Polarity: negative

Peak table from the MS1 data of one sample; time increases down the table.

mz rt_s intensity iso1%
199.851 912 1.1e1 -
182.989 913 1.7e1 -
853.176 914 1.4e1 -
790.211 914 9.1e0 -
161.895 915 1.6e1 -
146.900 915 1.5e1 -
216.854 916 1.4e1 -
160.895 917 2.2e1 -
144.926 918 2.2e1 -
182.993 918 2.0e1 -
118.931 918 1.9e1 -
143.895 919 1.4e1 -
200.855 919 9.1e0 -
237.872 919 5.1e0 -
156.895 920 1.6e1 -
260.821 920 1.0e1 -
789.205 922 1.8e1 -
501.136 923 1.1e1 -
1027.167 925 1.2e1 -
123.901 926 8.1e0 -
125.931 927 1.4e1 -
923.230 927 7.1e0 -
947.238 928 1.8e1 -
159.893 928 1.6e1 -
132.922 928 1.3e1 -
164.898 928 1.2e1 -
262.824 928 8.1e0 -
789.208 929 2.1e1 -
161.898 929 1.8e1 -
199.852 929 1.4e1 -
113.928 930 1.9e1 -
425.107 931 1.2e1 -
293.186 933 2.1e1 -
805.208 933 1.8e1 -
594.167 934 1.4e1 -
237.880 934 1.1e1 -
216.852 936 1.3e1 -
353.202 936 1.2e1 -
568.973 936 1.1e1 -
160.896 937 2.1e1 -
811.193 937 2.0e1 -
156.896 937 1.8e1 -
735.169 937 1.0e1 -
240.879 938 1.1e1 -
101.935 939 1.8e1 -
983.239 940 1.6e1 -
174.867 940 8.1e0 -
1002.281 942 2.2e1 -
164.898 943 9.5e0 -
299.263 944 1.1e1 -
790.218 946 1.6e1 -
735.157 946 1.4e1 -
809.171 946 7.1e0 -
200.863 947 1.9e1 -
368.978 949 1.1e1 -
742.175 949 7.1e0 -
638.158 950 1.3e1 -
969.244 950 8.0e0 -
132.922 952 1.1e1 -
719.174 952 1.0e1 -
123.904 953 1.0e1 -
709.562 953 1.0e1 -
792.215 953 9.1e0 -
154.948 954 1.3e1 -
116.190 954 1.1e1 -
114.938 955 2.1e1 -
1001.257 956 2.2e1 -
125.932 956 1.3e1 -
1044.194 956 8.1e0 -
293.183 957 2.4e1 -
811.187 957 1.3e1 -
134.896 958 2.2e1 -
114.936 959 1.5e1 -
655.412 959 6.1e0 -
806.201 960 1.0e1 -
368.976 960 1.0e1 -
132.926 961 1.4e1 -
791.211 962 1.3e1 -
160.895 962 1.1e1 -
1003.269 963 1.3e1 -
928.264 964 1.1e1 -
265.150 964 9.1e0 -
833.216 964 8.1e0 -
1147.218 965 7.1e0 -
146.905 965 5.1e0 -
485.286 967 2.1e1 -
118.930 967 1.5e1 -
115.832 968 4.1e0 -
637.166 970 1.4e1 -
136.894 970 1.2e1 -
811.213 970 1.0e1 -
499.366 971 7.7e0 -
132.995 971 6.4e0 -
144.925 972 2.0e1 -
486.286 972 5.1e0 -
927.233 973 1.8e1 -
169.879 973 1.1e1 -
326.200 973 5.1e0 -
293.178 974 1.2e1 -
154.947 974 1.0e1 -
198.863 974 9.9e0 -
216.849 975 1.7e1 -
159.896 975 7.1e0 -
156.900 975 7.1e0 -
325.190 976 2.3e1 -
142.884 976 5.1e0 -
116.091 977 1.0e1 -
236.819 977 7.6e0 -
116.545 977 7.1e0 -
113.988 977 7.1e0 -
184.864 979 1.1e1 -
425.099 979 9.1e0 -
790.228 979 6.1e0 -
485.292 980 1.5e1 -
118.927 980 1.4e1 -
142.884 980 5.1e0 -
114.937 981 1.7e1 -
681.548 983 9.1e0 -
116.831 984 4.1e0 -
383.714 985 1.4e1 -
116.033 986 8.1e0 -
168.988 987 8.0e0 -
162.895 987 6.1e0 -
117.072 987 5.1e0 -
222.844 988 6.1e0 -
202.860 989 1.3e1 -
117.672 989 4.1e0 -
184.868 990 1.4e1 -
123.905 991 7.1e0 -
637.166 992 1.3e1 -
114.935 992 1.2e1 -
198.872 992 7.7e0 -
384.715 993 9.1e0 -
132.994 993 7.1e0 -
383.716 995 1.8e1 -
125.906 995 5.1e0 -
173.081 995 3.0e0 -
234.821 996 1.4e1 -
485.282 996 1.1e1 -
169.879 996 6.1e0 -
368.973 997 1.3e1 -
118.928 998 1.4e1 -
184.864 998 1.1e1 -
925.245 999 2.3e1 -
714.202 999 7.1e0 -
131.076 999 3.0e0 -
117.023 1000 7.1e0 -
121.033 1000 5.1e0 -
201.858 1002 2.1e1 -
113.988 1002 1.2e1 -
117.976 1002 3.0e0 -
102.934 1003 1.3e1 -
119.933 1003 3.0e0 -
229.849 1003 3.0e0 -
325.187 1004 1.2e1 -
101.221 1004 4.1e0 -
117.715 1004 3.7e0 -
123.905 1004 3.0e0 -
201.046 1004 2.0e0 -
301.176 1004 2.0e0 -
102.833 1004 2.0e0 -
116.325 1004 2.0e0 -
118.159 1004 2.0e0 -
198.858 1005 1.4e1 -
116.429 1005 4.1e0 -
146.925 1005 2.0e0 -
133.930 1005 2.0e0 -
114.933 1006 1.1e1 -
593.154 1006 8.2e0 -
116.771 1006 7.8e0 -
117.515 1006 3.7e0 -
118.307 1006 2.0e0 -
713.174 1007 1.5e1 -
1001.269 1007 8.3e0 -
117.220 1007 5.1e0 -
136.890 1007 5.1e0 -
267.778 1007 2.0e0 -
132.994 1008 1.0e1 -
145.928 1008 6.1e0 -
113.512 1008 4.1e0 -
171.107 1009 2.0e0 -
113.167 1009 2.0e0 -
118.394 1009 2.0e0 -
216.853 1010 6.1e0 -
125.932 1010 5.1e0 -
135.899 1010 3.0e0 -
116.192 1011 1.7e1 -
113.994 1011 9.7e0 -
109.935 1011 2.0e0 -
117.525 1012 3.0e0 -
166.996 1013 6.1e0 -
117.017 1014 5.1e0 -
234.818 1014 5.1e0 -
383.702 1015 8.4e0 -
117.426 1015 3.0e0 -
164.902 1016 2.0e0 -
184.870 1017 1.5e1 -
172.957 1017 4.1e0 -
594.151 1017 4.1e0 -
294.183 1018 5.1e0 -
185.870 1018 3.0e0 -
116.616 1019 7.1e0 -
142.882 1019 6.1e0 -
176.844 1019 5.1e0 -
117.056 1020 1.1e1 -
325.197 1020 8.1e0 -
116.697 1020 5.1e0 -
116.850 1020 4.1e0 -
135.971 1020 3.0e0 -
117.360 1021 4.1e0 -
426.117 1021 4.1e0 -
101.189 1021 3.1e0 -
501.140 1022 9.1e0 -
117.022 1022 7.1e0 -
117.157 1022 5.1e0 -
714.189 1023 1.0e1 -
397.224 1023 9.6e0 -
114.100 1023 4.1e0 -
315.189 1023 3.0e0 -
198.868 1024 6.9e0 -
117.314 1024 3.0e0 -
100.182 1024 3.0e0 -
101.772 1024 2.0e0 -
101.567 1025 4.1e0 -
162.902 1025 4.1e0 -
156.901 1025 3.0e0 -
117.649 1025 3.0e0 -
173.120 1025 2.0e0 -
195.071 1025 2.0e0 -
953.230 1025 2.0e0 -
144.923 1026 2.3e1 -
132.924 1026 1.9e1 -
117.040 1026 4.1e0 -
144.880 1026 3.0e0 -
501.139 1027 1.0e1 -
116.541 1027 8.4e0 -
114.481 1027 3.0e0 -
136.894 1028 1.1e1 -
116.746 1028 8.1e0 -
144.880 1028 3.0e0 -
178.845 1029 1.2e1 -
236.823 1029 6.1e0 -
116.715 1029 4.1e0 -
429.991 1029 3.0e0 -
927.224 1030 6.6e0 -
116.041 1030 6.1e0 -
142.885 1030 6.1e0 -
118.996 1030 5.1e0 -
593.159 1031 6.1e0 -
121.027 1031 4.5e0 -
167.001 1031 4.1e0 -
135.968 1031 3.0e0 -
116.095 1035 1.1e1 -
325.185 1035 1.1e1 -
715.207 1035 6.3e0 -
100.454 1035 5.1e0 -
117.031 1035 5.1e0 -
101.632 1035 3.0e0 -
741.171 1035 3.0e0 -
637.153 1036 9.1e0 -
116.853 1036 4.1e0 -
118.001 1036 3.5e0 -
132.924 1038 1.4e1 -
132.994 1038 1.1e1 -
294.177 1038 7.1e0 -
136.889 1038 3.0e0 -
331.017 1039 3.0e0 -
137.901 1039 2.0e0 -
113.991 1040 1.0e1 -
118.929 1040 9.1e0 -
199.852 1041 2.0e1 -
113.991 1042 1.0e1 -
114.936 1042 7.9e0 -
318.987 1042 6.1e0 -
115.005 1043 3.9e0 -
427.120 1043 3.0e0 -
113.251 1044 5.1e0 -
116.616 1044 5.1e0 -
262.782 1044 3.0e0 -
116.826 1045 7.1e0 -
169.878 1045 5.1e0 -
653.447 1045 2.0e0 -
501.139 1046 9.1e0 -
125.933 1046 7.1e0 -
265.151 1046 6.8e0 -
116.696 1047 3.7e0 -
116.743 1048 4.1e0 -
136.895 1049 5.1e0 -
117.106 1050 7.6e0 -
593.175 1050 7.1e0 -
441.244 1050 5.1e0 -
117.498 1050 3.0e0 -
116.190 1051 1.2e1 -
128.033 1051 4.9e0 -
618.962 1051 3.0e0 -
114.484 1051 2.0e0 -
101.932 1052 2.2e1 -
199.853 1052 1.9e1 -
713.190 1052 1.8e1 -
184.868 1052 8.3e0 -
176.847 1053 5.1e0 -
116.313 1053 2.0e0 -
315.071 1053 2.0e0 -
117.691 1054 2.0e0 -
116.040 1055 5.1e0 -
146.970 1058 9.0e0 -
485.286 1059 2.1e1 -
360.982 1059 1.7e1 -
169.880 1059 1.4e1 -
144.893 1059 7.1e0 -
626.887 1060 2.0e1 -
605.890 1061 1.1e1 -
714.197 1062 1.1e1 -
808.836 1063 2.3e1 -
642.848 1063 1.9e1 -
333.944 1063 1.6e1 -
140.982 1063 1.1e1 -
606.860 1063 1.1e1 -
982.238 1063 1.0e1 -
688.833 1064 1.9e1 -
354.929 1064 1.0e1 -
502.145 1064 9.1e0 -
114.937 1065 1.5e1 -
562.705 1072 2.4e1 -
695.617 1074 2.1e1 -
703.621 1075 2.3e1 -
738.535 1076 2.2e1 -
841.471 1076 2.1e1 -
363.785 1077 1.7e1 -
144.945 1077 1.7e1 -
145.934 1077 1.4e1 -
184.893 1082 2.3e1 -
145.901 1082 2.0e1 -
719.568 1082 1.5e1 -
187.890 1084 2.4e1 -
783.455 1084 2.1e1 -
751.508 1084 2.1e1 -
263.823 1084 1.5e1 -
259.830 1085 2.2e1 -
354.723 1085 1.9e1 -
186.890 1085 1.8e1 -
219.833 1085 1.4e1 -
615.706 1086 2.3e1 -
356.719 1086 2.2e1 -
561.644 1086 2.2e1 -
679.575 1086 2.2e1 -
552.616 1086 2.0e1 -
595.590 1087 2.3e1 -
401.716 1087 2.1e1 -
378.751 1087 2.1e1 -
537.665 1087 1.6e1 -
404.714 1088 2.4e1 -
753.493 1088 2.2e1 -
189.889 1089 1.8e1 -
214.829 1090 2.3e1 -
402.721 1090 2.1e1 -
535.703 1090 1.9e1 -
508.633 1091 2.2e1 -
142.899 1091 1.8e1 -
355.729 1091 1.2e1 -
392.840 1093 2.2e1 -
298.789 1093 2.1e1 -
216.829 1093 2.0e1 -
509.618 1093 1.2e1 -
137.011 1094 1.9e1 -
594.616 1095 1.3e1 -
457.696 1095 7.1e0 -
434.668 1096 1.8e1 -
145.900 1096 1.6e1 -
148.904 1096 1.3e1 -
192.890 1096 1.1e1 -
296.791 1097 1.5e1 -
446.670 1098 1.8e1 -
598.576 1098 1.4e1 -
396.843 1098 1.2e1 -
184.896 1099 1.6e1 -
334.771 1099 1.4e1 -
457.788 1099 1.1e1 -
509.637 1099 1.1e1 -
455.695 1099 9.5e0 -
739.488 1099 7.0e0 -
604.601 1100 1.0e1 -
245.817 1100 1.0e1 -
519.605 1101 1.5e1 -
189.888 1102 1.3e1 -
216.832 1103 2.0e1 -
420.752 1103 1.9e1 -
263.834 1103 1.8e1 -
424.752 1103 1.8e1 -
512.611 1103 1.1e1 -
335.772 1103 1.1e1 -
304.872 1103 9.1e0 -
183.018 1103 6.1e0 -
243.816 1104 1.1e1 -
525.703 1105 1.8e1 -
307.860 1106 1.7e1 -
187.891 1106 1.4e1 -
142.900 1106 1.3e1 -
477.691 1106 1.2e1 -
526.635 1107 1.1e1 -
